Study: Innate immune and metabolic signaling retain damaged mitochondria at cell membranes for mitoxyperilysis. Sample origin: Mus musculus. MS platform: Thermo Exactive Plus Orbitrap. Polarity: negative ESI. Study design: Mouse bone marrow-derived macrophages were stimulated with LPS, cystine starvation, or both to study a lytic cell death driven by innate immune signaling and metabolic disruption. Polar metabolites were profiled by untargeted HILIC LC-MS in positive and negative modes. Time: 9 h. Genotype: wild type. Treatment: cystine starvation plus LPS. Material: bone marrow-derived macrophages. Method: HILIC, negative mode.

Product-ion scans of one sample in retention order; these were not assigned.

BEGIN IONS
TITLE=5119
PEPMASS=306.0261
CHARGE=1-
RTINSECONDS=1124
59.0133 100
60.0166 33
141.0170 41
142.0203 38
END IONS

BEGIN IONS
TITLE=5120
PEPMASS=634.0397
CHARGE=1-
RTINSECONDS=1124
59.0132 24
60.0166 3
141.0170 100
142.0202 33
223.0199 3
END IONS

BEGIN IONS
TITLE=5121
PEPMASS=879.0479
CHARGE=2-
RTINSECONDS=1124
141.0169 100
223.0199 12
305.0229 4
386.9427 3
END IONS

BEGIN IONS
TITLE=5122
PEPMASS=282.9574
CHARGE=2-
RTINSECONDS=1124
59.0133 43
78.9587 100
118.9694 4
141.0170 3
200.9546 70
END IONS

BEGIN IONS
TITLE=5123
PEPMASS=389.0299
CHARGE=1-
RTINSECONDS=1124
59.0132 83
60.0166 9
61.0175 19
141.0170 100
142.0202 22
143.0211 56
END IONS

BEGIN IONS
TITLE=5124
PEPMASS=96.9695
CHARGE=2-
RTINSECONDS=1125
78.9587 100
96.9695 22
END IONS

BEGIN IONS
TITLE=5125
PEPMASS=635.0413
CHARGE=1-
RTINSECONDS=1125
59.0132 24
141.0170 100
142.0202 18
143.0211 24
END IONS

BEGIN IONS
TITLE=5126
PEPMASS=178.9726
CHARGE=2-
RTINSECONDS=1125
59.0133 3
78.9587 22
96.9695 100
END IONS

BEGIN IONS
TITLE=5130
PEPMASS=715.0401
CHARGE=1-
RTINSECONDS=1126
59.0132 14
141.0169 100
223.0200 6
END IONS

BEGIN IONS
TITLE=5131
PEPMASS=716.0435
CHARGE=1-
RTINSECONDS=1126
59.0132 16
141.0170 100
142.0202 28
223.0199 5
END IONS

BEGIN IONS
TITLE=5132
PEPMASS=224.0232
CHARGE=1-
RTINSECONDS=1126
59.0133 100
60.0166 50
141.0170 11
142.0203 23
END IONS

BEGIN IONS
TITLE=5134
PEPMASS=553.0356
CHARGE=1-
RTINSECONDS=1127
59.0132 29
61.0175 4
141.0170 100
142.0203 20
143.0211 31
END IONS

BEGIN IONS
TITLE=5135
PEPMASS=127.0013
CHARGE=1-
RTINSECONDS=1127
59.0133 100
END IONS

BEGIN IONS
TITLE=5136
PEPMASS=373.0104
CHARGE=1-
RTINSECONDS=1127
59.0132 57
127.0013 100
141.0170 74
END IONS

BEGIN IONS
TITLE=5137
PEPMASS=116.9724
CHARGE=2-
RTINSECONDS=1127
59.0133 100
73.0290 11
116.9724 15
END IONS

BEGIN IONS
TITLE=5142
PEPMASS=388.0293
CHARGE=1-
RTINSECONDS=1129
59.0133 81
60.0166 19
141.0170 100
142.0203 65
END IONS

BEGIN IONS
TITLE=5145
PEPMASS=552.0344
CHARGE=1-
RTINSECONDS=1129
59.0132 27
60.0166 5
141.0170 100
142.0203 39
END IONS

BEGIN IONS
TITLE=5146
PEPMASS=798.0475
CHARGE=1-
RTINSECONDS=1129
59.0132 15
141.0170 100
142.0202 24
223.0199 7
224.0234 3
END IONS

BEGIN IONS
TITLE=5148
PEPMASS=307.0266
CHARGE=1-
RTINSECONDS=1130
59.0133 100
60.0166 11
61.0175 31
141.0170 35
142.0203 9
143.0210 31
225.0494 3
END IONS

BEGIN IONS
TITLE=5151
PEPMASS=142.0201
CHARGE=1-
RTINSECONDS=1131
59.0133 100
60.0166 96
END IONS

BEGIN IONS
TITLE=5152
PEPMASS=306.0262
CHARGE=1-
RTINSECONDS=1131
59.0133 100
60.0166 33
141.0170 39
142.0203 40
END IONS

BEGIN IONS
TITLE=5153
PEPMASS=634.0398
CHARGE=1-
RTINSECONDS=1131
59.0132 23
60.0166 3
141.0170 100
142.0203 33
223.0200 3
END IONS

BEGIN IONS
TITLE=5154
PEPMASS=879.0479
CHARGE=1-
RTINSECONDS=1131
141.0170 100
223.0200 12
305.0229 3
END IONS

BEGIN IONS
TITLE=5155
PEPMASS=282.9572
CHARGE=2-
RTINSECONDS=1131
59.0133 42
78.9587 100
118.9695 4
141.0170 3
168.0278 5
200.9546 72
END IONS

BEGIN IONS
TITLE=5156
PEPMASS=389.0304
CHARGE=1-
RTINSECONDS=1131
59.0133 83
60.0166 8
61.0175 18
141.0170 100
142.0203 21
143.0211 53
END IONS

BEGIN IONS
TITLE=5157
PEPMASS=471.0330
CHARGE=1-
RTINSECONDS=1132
59.0133 57
60.0166 5
61.0175 9
141.0170 100
142.0203 20
143.0211 38
END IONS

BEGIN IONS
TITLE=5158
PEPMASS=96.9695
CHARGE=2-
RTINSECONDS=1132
78.9587 100
96.9695 22
END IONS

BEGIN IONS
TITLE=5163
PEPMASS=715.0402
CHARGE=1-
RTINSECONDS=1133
59.0132 14
141.0169 100
223.0199 6
END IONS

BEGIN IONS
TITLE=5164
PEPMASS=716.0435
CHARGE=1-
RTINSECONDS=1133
59.0132 16
141.0170 100
142.0202 27
223.0199 5
END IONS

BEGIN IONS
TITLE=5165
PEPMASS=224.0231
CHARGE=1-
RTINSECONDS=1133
59.0133 100
60.0166 46
141.0170 12
142.0202 24
END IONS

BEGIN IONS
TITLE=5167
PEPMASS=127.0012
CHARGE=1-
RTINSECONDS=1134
59.0133 100
END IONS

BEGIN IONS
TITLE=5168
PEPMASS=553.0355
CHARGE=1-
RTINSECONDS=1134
59.0132 29
61.0175 4
141.0170 100
142.0202 18
143.0211 30
END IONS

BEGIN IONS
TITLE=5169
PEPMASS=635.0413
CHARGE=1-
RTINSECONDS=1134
59.0132 24
141.0170 100
142.0202 19
143.0210 23
223.0199 3
END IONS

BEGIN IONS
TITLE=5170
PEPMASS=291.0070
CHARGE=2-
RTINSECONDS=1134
59.0133 100
127.0013 79
141.0170 38
END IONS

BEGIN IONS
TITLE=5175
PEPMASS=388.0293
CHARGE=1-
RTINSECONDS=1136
59.0133 81
60.0166 20
141.0170 100
142.0203 65
END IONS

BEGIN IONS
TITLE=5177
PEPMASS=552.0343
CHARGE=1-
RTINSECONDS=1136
59.0132 28
60.0166 4
141.0170 100
142.0203 40
END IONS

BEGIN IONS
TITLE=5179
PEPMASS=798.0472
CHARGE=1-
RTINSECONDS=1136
59.0132 15
141.0170 100
142.0203 24
223.0200 7
END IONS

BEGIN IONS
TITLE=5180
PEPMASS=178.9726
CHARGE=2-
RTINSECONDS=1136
78.9587 22
96.9695 100
END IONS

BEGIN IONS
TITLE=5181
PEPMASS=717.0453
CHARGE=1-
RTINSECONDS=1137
59.0132 17
141.0170 100
142.0203 19
143.0210 19
223.0200 4
END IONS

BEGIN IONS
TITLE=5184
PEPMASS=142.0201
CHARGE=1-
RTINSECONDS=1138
59.0133 100
60.0166 98
END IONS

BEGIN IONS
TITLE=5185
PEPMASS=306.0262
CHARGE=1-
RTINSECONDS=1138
59.0133 100
60.0166 31
141.0170 38
142.0203 37
END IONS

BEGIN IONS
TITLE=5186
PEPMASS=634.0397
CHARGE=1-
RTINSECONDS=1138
59.0132 24
60.0166 3
141.0169 100
142.0202 33
223.0199 3
END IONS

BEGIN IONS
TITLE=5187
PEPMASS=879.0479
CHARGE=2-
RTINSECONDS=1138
141.0169 100
223.0199 11
305.0230 3
386.9427 3
END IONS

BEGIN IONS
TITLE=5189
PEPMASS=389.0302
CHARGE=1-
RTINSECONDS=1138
59.0133 85
60.0166 9
61.0175 19
141.0170 100
142.0203 20
143.0211 54
END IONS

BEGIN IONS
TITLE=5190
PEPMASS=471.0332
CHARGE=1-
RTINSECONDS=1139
59.0133 53
60.0166 4
61.0175 9
141.0170 100
142.0203 21
143.0211 41
END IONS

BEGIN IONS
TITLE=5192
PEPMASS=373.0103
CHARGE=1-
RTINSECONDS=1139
59.0133 60
127.0013 100
141.0170 71
291.0211 6
END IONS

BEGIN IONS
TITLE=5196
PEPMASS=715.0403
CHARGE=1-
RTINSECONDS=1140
59.0132 14
141.0170 100
223.0200 6
END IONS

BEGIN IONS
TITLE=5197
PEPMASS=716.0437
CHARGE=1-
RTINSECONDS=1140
59.0132 16
141.0170 100
142.0203 28
223.0200 5
END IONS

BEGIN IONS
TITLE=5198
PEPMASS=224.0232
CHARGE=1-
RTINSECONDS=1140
59.0133 100
60.0166 49
141.0170 14
142.0203 25
END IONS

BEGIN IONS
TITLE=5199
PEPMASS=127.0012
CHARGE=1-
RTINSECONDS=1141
59.0133 100
END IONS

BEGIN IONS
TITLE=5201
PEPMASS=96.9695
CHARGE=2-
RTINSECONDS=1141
78.9587 100
96.9696 23
END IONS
